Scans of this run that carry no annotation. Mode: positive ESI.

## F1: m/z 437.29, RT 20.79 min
strong (>30%): 89.0602 133.0859 237.1459 239.1485
medium (5-30%): 177.1118 195.1229
weak (<5%): 71.0863 85.1019 130.0232 151.0970 238.1487 268.2095 278.9495 429.3690

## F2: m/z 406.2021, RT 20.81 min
strong (>30%): 212.1179
medium (5-30%): 213.1213 313.1449 406.2022
weak (<5%): 94.0655 119.0606 149.0232 195.0918 314.1468

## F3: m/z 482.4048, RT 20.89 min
strong (>30%): 89.0602 133.0858
medium (5-30%): 57.0708 177.1115 283.1758 415.2797
weak (<5%): 71.0865 80.9209 85.1015 92.9990 122.9130 134.0894 144.9555 237.1070 335.7925 370.8713 371.0613

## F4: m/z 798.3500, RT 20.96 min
strong (>30%): 191.1065 425.1951
medium (5-30%): 192.1097 426.1988
weak (<5%): 123.0441 209.1171

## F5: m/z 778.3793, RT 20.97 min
strong (>30%): 191.1064 405.2267
medium (5-30%): 105.0335 192.1103 406.2292
weak (<5%): 59.0221 69.0705 92.1061 103.9073 123.0441 175.1623 180.8508 215.1273 280.0378 503.3009 531.7977 626.9197 670.0345

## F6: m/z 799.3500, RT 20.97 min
strong (>30%): 191.1063 425.1949
medium (5-30%): 192.1097 426.1994
weak (<5%): 123.0442 209.1169 422.1540 427.2008

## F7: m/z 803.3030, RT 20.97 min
strong (>30%): 191.1059 803.3025
medium (5-30%): 69.0711 92.0993 181.9375 217.0857

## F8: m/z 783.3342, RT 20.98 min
strong (>30%): 783.3328
medium (5-30%): 154.0407 191.1066 636.0244

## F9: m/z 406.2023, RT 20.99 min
strong (>30%): 212.1178
medium (5-30%): 195.0922 213.1211 313.1446 406.2028
weak (<5%): 92.0996 94.0656 119.0604

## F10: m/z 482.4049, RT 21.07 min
strong (>30%): 89.0603 133.0858
medium (5-30%): 72.9984 82.9454 92.1065 177.1119 283.1745 405.3522
weak (<5%): 52.9310

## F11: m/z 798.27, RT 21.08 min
strong (>30%): 191.1064 425.1954
medium (5-30%): 192.1096 426.1992
weak (<5%): 117.0909 123.0443 188.1526 188.1717 409.3714 485.7422 632.2041 727.1118 727.2655

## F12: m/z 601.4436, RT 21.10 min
strong (>30%): 291.1927 601.4412
medium (5-30%): 89.0603 114.9368 133.0859 292.1959 391.6770
weak (<5%): 51.0434 418.2269 474.6588

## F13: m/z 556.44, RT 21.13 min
strong (>30%): 223.0629 224.0638 355.0689 356.0700 357.0674
medium (5-30%): 89.0602 91.0578 133.0860 225.0607 285.0079 286.0087 287.0073 299.0610 300.0609 301.0595 358.0660 372.1004 373.0959

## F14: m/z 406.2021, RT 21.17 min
strong (>30%): 212.1180
medium (5-30%): 213.1212 313.1447 406.2018
weak (<5%): 64.0438 86.9024 93.8900 94.0654 176.0100 195.0912 197.8633 204.2268

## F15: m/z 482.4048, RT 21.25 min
strong (>30%): 89.0601 133.0858 283.1735
medium (5-30%): 177.1121 239.1479 382.1935
weak (<5%): 51.0472 58.0303

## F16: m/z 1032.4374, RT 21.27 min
strong (>30%): 191.1066
medium (5-30%): 78.0589 92.0995 105.0340 425.1958 573.2131 628.5735 656.8113 659.2819 660.2902 985.3504

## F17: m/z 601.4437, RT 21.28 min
strong (>30%): 291.1923 601.4438
medium (5-30%): 89.0600 347.2213
weak (<5%): 361.2872 400.8545 505.4771

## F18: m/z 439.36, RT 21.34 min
strong (>30%): 89.0601 133.0859 239.1486
medium (5-30%): 95.9269 107.9667 177.1117 315.2664 397.4899 420.3534 421.3500

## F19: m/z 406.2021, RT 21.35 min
strong (>30%): 212.1180
medium (5-30%): 213.1217 313.1433 406.2026
weak (<5%): 92.0994 94.0657 119.0608 195.0912 314.1475

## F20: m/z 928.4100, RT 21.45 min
strong (>30%): 191.1061
medium (5-30%): 92.1062 105.0338 189.2442 235.0967 321.1694 383.1149 469.1841 516.6008 555.2589 564.9872
weak (<5%): 69.0705 85.9562 99.9857

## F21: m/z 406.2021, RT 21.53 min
strong (>30%): 212.1179
medium (5-30%): 213.1214 313.1429 406.2023
weak (<5%): 92.1068 94.0658 119.0607 120.9698 195.0916 293.1765 314.1478

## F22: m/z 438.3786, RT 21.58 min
strong (>30%): 89.0601 133.0858 239.1480
medium (5-30%): 107.9595 107.9675 177.1122 181.7839 340.3123 383.3091
weak (<5%): 79.8946

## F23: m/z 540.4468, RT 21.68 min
strong (>30%): 89.0602 133.0859
medium (5-30%): 177.1120 327.2015
weak (<5%): 51.9379 58.9336 63.9052 150.0565 286.9377 436.8262

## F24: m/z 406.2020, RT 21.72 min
strong (>30%): 212.1179
medium (5-30%): 195.0923 213.1216 313.1458 406.2015
weak (<5%): 83.9569 119.0608 176.8901 179.1383 300.7392 308.2076

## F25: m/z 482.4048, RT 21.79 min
strong (>30%): 89.0602 133.0860 283.1745
medium (5-30%): 64.9224 177.1121 265.8262 390.8835 455.2381

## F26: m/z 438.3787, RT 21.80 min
strong (>30%): 89.0602 133.0858 239.1483
medium (5-30%): 90.9767 107.9666 151.1119 161.8558 195.1215 205.1273 387.3249 405.3369 419.3498 421.3580

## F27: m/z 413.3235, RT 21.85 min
strong (>30%): 413.3241
medium (5-30%): 80.9482 92.1072 107.9670 123.8313 270.0428
weak (<5%): 86.9309 90.9776

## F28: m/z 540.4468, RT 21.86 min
strong (>30%): 89.0601 133.0857
medium (5-30%): 60.8879 92.1071 177.1119 327.2003 365.8302
weak (<5%): 74.0896

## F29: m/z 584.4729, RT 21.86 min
strong (>30%): 89.0602 133.0860
medium (5-30%): 71.0318 88.8694 120.0481 156.8264 177.1118 515.2767

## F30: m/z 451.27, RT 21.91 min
strong (>30%): 89.0602 133.0859 239.1487
medium (5-30%): 73.0293 177.1117
weak (<5%): 87.0451 92.1065 107.9677 141.1277 151.0962 215.9544 221.1367 259.7835 396.3661

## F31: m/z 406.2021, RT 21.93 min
strong (>30%): 212.1180
medium (5-30%): 213.1213 313.1439 406.2021
weak (<5%): 92.0997 94.0655 119.0609 195.0918 314.1465

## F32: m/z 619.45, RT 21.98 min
strong (>30%): 619.4558
medium (5-30%): 89.0604 133.0859 143.0584 177.1116 205.1072 307.1895 399.2477

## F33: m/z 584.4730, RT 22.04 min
strong (>30%): 89.0602 133.0859
medium (5-30%): 177.1123 582.8743
weak (<5%): 95.8927

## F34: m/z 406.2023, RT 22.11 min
strong (>30%): 212.1180
medium (5-30%): 213.1212 313.1439 406.2026
weak (<5%): 94.0657 119.0602 195.0914

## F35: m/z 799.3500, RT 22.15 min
strong (>30%): 191.1063 425.1949 426.1982
medium (5-30%): 192.1100 235.0963 357.1322
weak (<5%): 123.0439 149.0228 236.0991 303.1582 353.2633 358.1375 427.2054

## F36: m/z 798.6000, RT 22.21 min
strong (>30%): 191.1063 425.1950
medium (5-30%): 192.1094 235.0961 357.1327 426.1984
weak (<5%): 123.0438 217.0856 303.1588 358.1358

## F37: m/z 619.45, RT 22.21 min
strong (>30%): 619.4526
medium (5-30%): 89.0601 133.0858 168.8276 205.1066 268.2189 307.1864 363.2162 368.2912 464.9646 482.3394 488.7334
weak (<5%): 238.0194

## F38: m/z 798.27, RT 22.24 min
strong (>30%): 191.1064 425.1953
medium (5-30%): 192.1097 235.0962 357.1327 426.1987
weak (<5%): 123.0437 217.0854 303.1590 358.1366

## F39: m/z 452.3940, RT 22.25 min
strong (>30%): 89.0602 133.0859 239.1481
medium (5-30%): 73.0294 80.9487 92.0982 151.0967 177.1126
weak (<5%): 69.0988 85.1018 90.0639 195.1229 240.1507 396.3676

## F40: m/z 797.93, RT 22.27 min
strong (>30%): 191.1062 425.1949
medium (5-30%): 235.0954 357.1333 426.1988
weak (<5%): 192.1104 303.1595

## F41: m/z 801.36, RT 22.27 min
strong (>30%): 191.1064 192.1100 425.1970 426.1971 427.2035
medium (5-30%): 146.9790 193.1132 236.1001 462.9097

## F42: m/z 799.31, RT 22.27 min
strong (>30%): 191.1062 425.1949 426.1982
medium (5-30%): 192.1095 235.0959 357.1324 427.2014 799.3106
weak (<5%): 123.0437 149.0230 303.1584 358.1350

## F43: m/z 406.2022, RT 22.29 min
strong (>30%): 212.1179
medium (5-30%): 195.0912 213.1211 313.1443 406.2030
weak (<5%): 94.0658 119.0607

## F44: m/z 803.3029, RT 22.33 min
strong (>30%): 191.1066 803.3008
medium (5-30%): 64.9476 202.8904 241.7465 494.8958 497.9411 605.8409 787.4531

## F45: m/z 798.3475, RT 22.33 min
strong (>30%): 191.1064 425.1952
medium (5-30%): 59.0499 92.0994 105.0338 192.1104 357.1347 426.1985 593.1505
weak (<5%): 73.0289 117.0915 173.8052 181.1532 195.0009 261.9974 744.5186

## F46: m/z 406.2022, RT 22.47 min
strong (>30%): 212.1180
medium (5-30%): 213.1213 313.1433 406.2025
weak (<5%): 119.0603 195.0918 314.1468

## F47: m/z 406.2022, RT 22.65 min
strong (>30%): 212.1179
medium (5-30%): 213.1217 313.1446 406.2028
weak (<5%): 94.0656 119.0608 195.0926 349.1954

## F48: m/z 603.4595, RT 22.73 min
strong (>30%): 603.4614
medium (5-30%): 169.2031 291.1949 293.2082 347.2189 444.3578

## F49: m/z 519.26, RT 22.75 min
strong (>30%): 519.2603
medium (5-30%): 104.1074 124.8317 152.9919 277.9866 299.8301 459.2855

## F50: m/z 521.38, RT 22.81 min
strong (>30%): 521.3854
medium (5-30%): 80.9482 184.0748 226.0704

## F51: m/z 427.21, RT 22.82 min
strong (>30%): 427.2088
medium (5-30%): 137.0631 177.1311 387.2487
weak (<5%): 69.0710 74.0974 80.9487 85.8806 90.9770 384.9425

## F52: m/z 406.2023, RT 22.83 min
strong (>30%): 212.1180
medium (5-30%): 213.1212 313.1427 406.2029
weak (<5%): 71.0863 94.0658 119.0604 195.0911 314.1455

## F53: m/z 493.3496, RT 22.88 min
strong (>30%): 321.2391 363.1718 413.3206
medium (5-30%): 92.1068 195.0030 257.0814 307.1096 311.9256 322.2449 364.1757 369.2974 414.3249 419.2372 420.2389 435.7106 483.5177 486.1949 493.3466

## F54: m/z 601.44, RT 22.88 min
strong (>30%): 601.4444
medium (5-30%): 89.0603 133.0859 259.0414 291.1917 293.3607 311.2568 313.2722 321.8804 358.0221 381.3440

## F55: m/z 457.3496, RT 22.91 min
strong (>30%): 457.3499
medium (5-30%): 65.9429 79.8710 92.0992 111.8472 178.2319 253.1306 439.3520

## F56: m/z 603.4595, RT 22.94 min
strong (>30%): 603.4576
medium (5-30%): 291.1936 293.2083 347.2194
weak (<5%): 75.0847 110.0572 110.0669 123.1342 170.8235 202.9552 243.0606 268.9739 292.1971 294.0112 470.8693 553.4247

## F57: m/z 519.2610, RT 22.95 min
strong (>30%): 519.2618
medium (5-30%): 92.1063 104.1074 223.1761 363.1713 459.2835
weak (<5%): 53.9599 105.0742 224.1837 315.7527 460.2902

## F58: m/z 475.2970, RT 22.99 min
strong (>30%): 307.1089 321.2401 363.1710
medium (5-30%): 73.0287 80.9485 85.0569 92.1063 286.8864 355.2566 364.1748 369.7377

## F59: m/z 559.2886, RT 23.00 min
strong (>30%): 559.2891
medium (5-30%): 104.1073 109.1179 123.0035 499.2738 508.4533 519.2638

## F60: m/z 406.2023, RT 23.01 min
strong (>30%): 212.1180
medium (5-30%): 213.1213 313.1439 406.2025
weak (<5%): 94.0657 119.0606 195.0918

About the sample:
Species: Theonella swinhoei
MS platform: Q Exactive
Preparation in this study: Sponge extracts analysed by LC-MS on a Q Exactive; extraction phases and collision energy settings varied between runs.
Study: Theonella swinhoei (white chemotype)
Accession: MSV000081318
